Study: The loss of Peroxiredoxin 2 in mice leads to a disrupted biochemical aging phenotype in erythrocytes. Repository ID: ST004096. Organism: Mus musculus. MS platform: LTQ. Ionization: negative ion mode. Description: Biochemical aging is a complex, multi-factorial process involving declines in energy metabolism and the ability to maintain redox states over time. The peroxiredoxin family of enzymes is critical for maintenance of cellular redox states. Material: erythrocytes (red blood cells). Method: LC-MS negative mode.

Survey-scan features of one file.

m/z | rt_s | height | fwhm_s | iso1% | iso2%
432.8 | 35 | 1.5e3 | 4 | - | -
333.7 | 35 | 1.1e3 | 3 | - | -
360.8 | 35 | 2.0e3 | 2 | - | -
283.2 | 36 | 7.6e3 | 4 | - | -
446.8 | 36 | 4.2e3 | 3 | - | -
434.9 | 36 | 3.7e3 | 2 | - | -
452.6 | 36 | 3.1e3 | 2 | - | -
429.0 | 36 | 2.5e3 | 5 | - | -
262.2 | 36 | 1.6e3 | 1 | - | -
598.7 | 36 | 1.3e3 | 4 | - | -
117.1 | 36 | 1.2e4 | 3 | - | -
534.5 | 36 | 9.6e3 | 2 | - | -
134.1 | 36 | 7.3e3 | 6 | - | -
460.6 | 36 | 6.1e3 | 2 | - | -
658.5 | 36 | 5.8e3 | 2 | 22 | -
451.7 | 36 | 5.4e3 | 2 | - | -
319.5 | 36 | 5.3e3 | 3 | - | -
632.3 | 36 | 5.2e3 | 1 | - | -
558.4 | 36 | 4.9e3 | 2 | - | -
544.6 | 36 | 3.8e3 | 2 | - | -
472.8 | 36 | 3.1e3 | 3 | - | -
399.0 | 36 | 2.7e3 | 4 | - | -
496.0 | 36 | 2.2e3 | 2 | - | -
388.4 | 36 | 2.0e3 | 3 | - | -
684.8 | 36 | 1.7e3 | 3 | - | -
616.6 | 36 | 1.6e3 | 3 | - | -
476.6 | 36 | 1.3e3 | 3 | - | -
794.4 | 36 | 1.3e3 | 2 | - | -
474.8 | 36 | 1.1e3 | 3 | - | -
666.4 | 36 | 1.1e3 | 4 | - | -
289.1 | 37 | 1.3e4 | 3 | 12 | -
552.5 | 37 | 1.3e4 | 2 | - | -
522.5 | 37 | 1.2e4 | 2 | - | -
186.2 | 37 | 1.0e4 | 4 | - | -
650.4 | 37 | 8.1e3 | 2 | 18 | -
386.9 | 37 | 6.1e3 | 3 | - | -
269.0 | 37 | 6.1e3 | 3 | - | -
684.2 | 37 | 6.0e3 | 2 | - | -
496.7 | 37 | 3.8e3 | 3 | - | -
392.7 | 37 | 3.6e3 | 2 | - | -
